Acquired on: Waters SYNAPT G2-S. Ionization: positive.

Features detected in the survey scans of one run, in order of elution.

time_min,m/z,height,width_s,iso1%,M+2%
0.30,218.8684,3.2e2,16,-,-
0.77,381.0784,3.5e3,20,-,-
0.77,116.0706,2.3e3,17,-,-
0.91,211.0694,1.6e3,20,-,-
0.91,261.1440,1.5e3,20,-,-
0.91,152.0084,9.0e2,12,-,-
0.99,556.1354,3.0e3,15,-,-
0.99,132.9871,1.5e3,20,-,-
0.99,258.9795,1.5e3,15,-,-
0.99,135.0031,1.2e3,25,-,-
0.99,131.9298,1.2e3,15,-,-
0.99,133.9286,1.2e3,20,-,-
0.99,154.9672,1.2e3,44,-,-
0.99,215.9713,8.8e2,40,-,-
0.99,195.9299,8.1e2,40,-,-
0.99,316.9942,6.4e2,24,-,-
1.05,110.9754,3.2e3,20,-,-
1.05,136.9311,2.8e3,48,-,-
1.05,177.9919,2.4e3,17,-,-
1.05,173.9608,2.1e3,20,-,-
1.05,133.9665,2.1e3,17,-,-
1.05,362.0086,1.9e3,12,-,-
1.05,112.9559,1.9e3,300,-,-
1.05,223.9373,1.7e3,17,-,-
1.05,278.5729,1.7e3,17,-,-
1.05,298.0509,1.6e3,17,-,-
1.05,226.9628,1.6e3,17,-,-
1.05,193.9298,1.6e3,48,-,-
1.05,233.9811,1.6e3,17,-,-
1.05,427.0929,1.5e3,17,-,-
1.05,100.9911,1.3e3,17,-,-
1.05,299.9319,1.2e3,17,-,-
1.05,174.9910,1.1e3,35,-,-
1.05,702.0432,1.1e3,17,-,-
1.05,153.9110,1.0e3,40,-,-
1.05,161.0928,1.0e3,17,-,-
1.05,131.9502,1.0e3,15,-,-
1.05,305.9661,9.9e2,17,-,-
1.05,199.9603,9.6e2,17,-,-
1.05,155.9502,9.3e2,25,-,-
